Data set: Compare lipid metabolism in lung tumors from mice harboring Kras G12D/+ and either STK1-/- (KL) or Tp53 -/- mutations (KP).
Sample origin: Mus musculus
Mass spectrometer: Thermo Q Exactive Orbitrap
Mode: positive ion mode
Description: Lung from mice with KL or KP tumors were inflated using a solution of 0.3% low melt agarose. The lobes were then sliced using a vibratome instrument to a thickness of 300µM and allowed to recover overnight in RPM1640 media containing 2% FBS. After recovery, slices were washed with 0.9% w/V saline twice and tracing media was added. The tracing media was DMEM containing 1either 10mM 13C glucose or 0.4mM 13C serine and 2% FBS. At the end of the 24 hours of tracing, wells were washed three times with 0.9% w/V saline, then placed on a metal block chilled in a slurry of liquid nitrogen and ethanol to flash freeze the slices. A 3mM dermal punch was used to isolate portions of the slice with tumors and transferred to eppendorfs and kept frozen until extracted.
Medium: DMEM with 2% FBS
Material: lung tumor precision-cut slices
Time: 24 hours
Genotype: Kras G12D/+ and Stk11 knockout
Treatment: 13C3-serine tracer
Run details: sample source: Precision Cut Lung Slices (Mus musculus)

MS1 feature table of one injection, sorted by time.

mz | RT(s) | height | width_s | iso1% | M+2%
830.555 | 526 | 1.8e6 | 7 | 48 | -
726.471 | 526 | 7.3e5 | 5 | 43 | -
508.377 | 527 | 3.0e6 | 6 | 27 | -
565.400 | 527 | 2.1e6 | 6 | 29 | 4
538.387 | 527 | 1.5e6 | 6 | 29 | 5
803.659 | 527 | 7.4e5 | 4 | 47 | 12
508.413 | 528 | 1.6e6 | 6 | 29 | -
852.539 | 528 | 9.9e5 | 13 | 52 | -
510.392 | 529 | 2.9e6 | 5 | 29 | 4
699.497 | 532 | 1.3e6 | 5 | 36 | 8
501.371 | 533 | 1.4e6 | 5 | 31 | 5
523.353 | 533 | 6.2e5 | 5 | 22 | -
595.504 | 538 | 6.2e5 | 5 | 37 | 10
629.509 | 538 | 2.3e6 | 5 | 38 | 8
828.538 | 540 | 2.5e6 | 12 | 47 | -
720.517 | 540 | 6.8e5 | 6 | - | -
720.481 | 546 | 6.6e5 | 5 | 46 | 12
731.571 | 548 | 6.7e5 | 5 | 46 | 12
724.606 | 551 | 6.7e5 | 3 | 41 | -
761.496 | 553 | 7.8e5 | 5 | 41 | 11
552.402 | 556 | 1.6e6 | 5 | 27 | 6
790.559 | 558 | 4.9e6 | 17 | 47 | 11
752.486 | 558 | 9.0e5 | 6 | 54 | 7
761.497 | 563 | 7.3e5 | 6 | 48 | 13
578.418 | 564 | 6.9e5 | 6 | 34 | 8
628.434 | 564 | 7.8e5 | 6 | 36 | 9
619.614 | 567 | 2.0e6 | 4 | 41 | 10
772.549 | 569 | 8.8e5 | 6 | 44 | -
595.504 | 570 | 1.1e6 | 5 | 39 | 8
635.497 | 570 | 6.4e5 | 5 | 32 | -
508.436 | 572 | 1.4e6 | 6 | 33 | 6
702.213 | 572 | 6.3e5 | 5 | 64 | 40
562.164 | 576 | 1.2e6 | 4 | 20 | 4
828.538 | 576 | 1.3e6 | 6 | 47 | -
810.526 | 578 | 9.3e5 | 13 | - | -
838.559 | 578 | 1.2e6 | 28 | 50 | -
604.433 | 580 | 1.3e6 | 6 | 34 | 6
925.725 | 580 | 1.1e6 | 55 | - | -
823.658 | 581 | 2.7e6 | 4 | 61 | 17
928.735 | 581 | 1.4e6 | 55 | - | -
622.444 | 582 | 1.3e6 | 6 | 37 | 7
926.729 | 582 | 7.1e5 | 55 | - | -
929.737 | 583 | 8.0e5 | 57 | - | -
722.533 | 583 | 7.8e5 | 6 | 46 | 14
854.554 | 583 | 7.4e5 | 20 | 50 | -
856.570 | 585 | 6.4e5 | 9 | 54 | -
538.423 | 585 | 6.8e5 | 5 | 29 | -
812.543 | 586 | 1.1e6 | 7 | 48 | -
770.532 | 586 | 1.0e6 | 12 | - | -
720.517 | 586 | 1.0e6 | 6 | 46 | -
748.548 | 587 | 7.6e6 | 6 | 44 | -
814.559 | 587 | 2.2e6 | 21 | 44 | -
803.543 | 589 | 4.1e6 | 4 | 56 | 15
750.564 | 589 | 1.9e6 | 10 | 49 | 13
798.587 | 589 | 9.4e5 | 5 | 55 | 14
606.476 | 590 | 2.6e6 | 5 | 38 | 6
852.538 | 590 | 7.1e5 | 7 | 47 | -
744.517 | 593 | 1.2e6 | 8 | 46 | -
673.589 | 595 | 8.5e5 | 46 | 49 | -
768.515 | 596 | 7.1e5 | 7 | 47 | -
746.533 | 597 | 6.6e6 | 9 | 44 | -
597.520 | 598 | 7.5e5 | 5 | 41 | -
689.436 | 598 | 6.9e5 | 5 | 41 | -
576.465 | 600 | 8.1e5 | 6 | 32 | -
606.449 | 601 | 8.1e5 | 6 | 36 | -
818.590 | 601 | 6.7e5 | 17 | 47 | 17
620.491 | 603 | 7.5e5 | 5 | 34 | -
863.483 | 603 | 7.4e5 | 6 | 55 | -
823.490 | 604 | 9.3e5 | 6 | 56 | 20
858.527 | 604 | 8.6e5 | 6 | 57 | -
722.532 | 605 | 3.0e6 | 5 | 40 | 10
759.929 | 605 | 9.1e5 | 6 | 77 | -
711.647 | 605 | 6.3e5 | 4 | 54 | -
510.451 | 606 | 3.5e6 | 6 | 34 | 6
762.564 | 606 | 2.1e6 | 5 | 42 | 9
799.490 | 606 | 6.9e5 | 6 | 50 | 14
657.234 | 606 | 3.5e6 | 5 | 28 | 8
862.624 | 606 | 1.9e6 | 5 | 49 | 15
852.704 | 606 | 1.4e6 | 39 | - | -
1540.834 | 606 | 9.8e5 | 5 | 78 | 39
1518.852 | 606 | 7.0e5 | 5 | 85 | 37
1065.704 | 606 | 6.7e5 | 5 | 52 | 25
899.709 | 607 | 7.2e5 | 42 | - | -
521.456 | 608 | 3.8e6 | 6 | 36 | 6
580.433 | 608 | 3.0e6 | 5 | 31 | 6
710.496 | 608 | 9.5e5 | 6 | 43 | -
715.451 | 608 | 9.2e5 | 6 | 41 | -
693.469 | 608 | 6.5e5 | 7 | 49 | -
849.694 | 609 | 1.2e6 | 28 | 53 | 26
853.707 | 609 | 8.0e5 | 40 | 37 | -
694.501 | 610 | 3.4e6 | 5 | 39 | 10
774.564 | 610 | 4.2e6 | 15 | - | -
776.231 | 610 | 6.4e5 | 5 | 65 | 48
623.644 | 611 | 1.4e6 | 4 | 45 | 11
810.527 | 611 | 1.2e6 | 11 | 57 | 61
815.483 | 611 | 7.2e5 | 10 | 48 | 59
822.564 | 612 | 2.7e6 | 24 | - | -
949.805 | 612 | 8.4e5 | 49 | - | -
905.826 | 612 | 7.9e5 | 42 | - | -
571.471 | 612 | 1.5e6 | 6 | - | -
775.490 | 612 | 1.3e6 | 10 | 44 | 13
793.501 | 612 | 7.5e5 | 12 | 51 | -
794.530 | 612 | 7.1e5 | 8 | 43 | -
606.449 | 614 | 6.1e6 | 5 | 33 | 7
816.575 | 614 | 1.2e6 | 13 | - | -
814.559 | 614 | 2.4e6 | 11 | 49 | -
775.567 | 614 | 1.9e6 | 16 | 26 | -
545.456 | 614 | 1.6e6 | 4 | 37 | -
944.769 | 614 | 7.2e5 | 44 | - | -
889.498 | 615 | 4.3e6 | 11 | - | -
722.532 | 615 | 2.9e6 | 5 | 40 | 12
820.548 | 615 | 5.6e6 | 6 | 48 | -
649.660 | 615 | 1.4e6 | 4 | 41 | 11
1153.719 | 615 | 1.1e6 | 4 | 54 | 29
632.464 | 616 | 8.9e5 | 6 | 41 | -
564.402 | 616 | 8.3e5 | 5 | 40 | -
595.471 | 617 | 9.1e5 | 6 | - | -
674.476 | 617 | 6.6e5 | 7 | - | -
841.641 | 618 | 1.1e6 | 5 | 45 | -
741.467 | 618 | 1.0e6 | 8 | 37 | -
758.532 | 618 | 6.9e5 | 6 | 66 | -
736.512 | 620 | 3.4e6 | 6 | 42 | 12
890.501 | 620 | 2.3e6 | 11 | - | -
719.485 | 620 | 2.3e6 | 7 | 48 | 11
817.578 | 620 | 7.7e5 | 10 | - | -
572.475 | 620 | 6.5e5 | 6 | - | -
831.495 | 620 | 6.1e6 | 6 | 52 | 17
537.470 | 620 | 1.1e6 | 6 | - | -
760.512 | 620 | 7.0e5 | 5 | 47 | 35
898.542 | 620 | 6.8e5 | 7 | - | -
824.580 | 621 | 7.8e5 | 12 | - | -
536.467 | 622 | 2.6e6 | 7 | - | -
860.543 | 622 | 7.6e6 | 6 | 51 | -
843.517 | 622 | 4.2e6 | 5 | 57 | -
807.495 | 622 | 2.8e6 | 5 | 54 | 14
750.564 | 623 | 5.2e6 | 5 | 49 | 11
865.498 | 623 | 2.4e6 | 5 | 51 | -
988.941 | 623 | 8.6e5 | 14 | - | -
850.542 | 623 | 7.4e5 | 14 | 57 | -
819.517 | 623 | 7.3e6 | 5 | 53 | 14
783.495 | 623 | 5.4e6 | 5 | 53 | 15
841.498 | 623 | 3.8e6 | 6 | 49 | -
752.507 | 623 | 2.0e6 | 6 | - | -
756.517 | 623 | 1.9e6 | 6 | 43 | -
590.195 | 623 | 1.4e6 | 4 | 28 | -
590.480 | 623 | 7.3e5 | 5 | 32 | -
989.944 | 625 | 6.4e5 | 14 | 41 | -
547.519 | 625 | 1.3e6 | 5 | 40 | -
992.739 | 625 | 8.9e5 | 9 | 71 | 24
753.506 | 626 | 3.6e6 | 6 | 40 | 11
735.495 | 626 | 2.1e6 | 5 | 38 | 11
793.500 | 626 | 1.8e6 | 6 | 50 | -
810.527 | 626 | 1.7e6 | 7 | 52 | -
789.547 | 626 | 8.6e5 | 5 | - | -
540.503 | 627 | 4.1e6 | 5 | 40 | 7
776.580 | 627 | 2.2e6 | 13 | 44 | 10
621.487 | 627 | 2.1e6 | 8 | - | -
729.543 | 627 | 1.0e6 | 5 | 37 | -
535.472 | 627 | 6.2e5 | 12 | - | -
673.527 | 627 | 3.0e6 | 6 | 38 | 8
685.479 | 627 | 6.2e5 | 6 | 61 | -
599.493 | 628 | 9.7e5 | 5 | - | -
632.464 | 628 | 6.3e6 | 6 | 37 | 8
622.491 | 628 | 9.8e5 | 8 | - | -
745.501 | 629 | 6.9e6 | 12 | 45 | 9
874.543 | 629 | 5.6e6 | 5 | 43 | -
857.517 | 629 | 4.1e6 | 6 | 50 | -
767.483 | 629 | 3.0e6 | 6 | 44 | -
948.559 | 629 | 8.7e5 | 6 | 64 | 19
842.590 | 629 | 6.3e5 | 34 | - | -
851.521 | 629 | 3.2e6 | 5 | 56 | 19
869.533 | 629 | 1.4e6 | 5 | 63 | 21
833.514 | 629 | 1.2e6 | 6 | 54 | -
879.499 | 629 | 1.1e6 | 5 | 56 | -
891.514 | 629 | 1.1e6 | 6 | 55 | 19
1225.741 | 629 | 1.0e6 | 7 | 67 | 32
886.559 | 630 | 3.3e6 | 6 | 53 | 17
907.533 | 630 | 1.4e6 | 5 | 53 | 19
948.803 | 630 | 1.3e6 | 29 | - | -
898.543 | 630 | 8.9e5 | 4 | 47 | -
725.512 | 630 | 7.0e5 | 12 | 40 | -
924.559 | 631 | 2.2e6 | 5 | 58 | -
594.449 | 631 | 8.0e5 | 5 | 34 | -
863.563 | 631 | 7.5e5 | 12 | - | -
780.515 | 631 | 1.1e6 | 8 | 64 | -
885.547 | 632 | 1.8e6 | 5 | - | -
695.502 | 632 | 1.0e6 | 5 | 54 | -
881.517 | 632 | 1.0e6 | 6 | 54 | -
859.533 | 632 | 2.3e6 | 5 | - | -
876.559 | 633 | 2.9e6 | 5 | 51 | -
717.467 | 633 | 4.3e6 | 5 | 36 | 7
790.560 | 633 | 7.2e5 | 4 | - | -
1439.980 | 633 | 6.3e5 | 5 | 65 | 53
860.543 | 634 | 4.0e6 | 5 | 50 | -
671.503 | 634 | 2.5e6 | 5 | 52 | 11
827.522 | 634 | 1.9e6 | 8 | 46 | 13
791.483 | 634 | 1.8e6 | 5 | 45 | -
678.508 | 634 | 9.3e5 | 5 | 45 | -
1389.964 | 634 | 8.6e5 | 4 | 74 | 38
769.501 | 634 | 6.3e6 | 5 | 48 | -
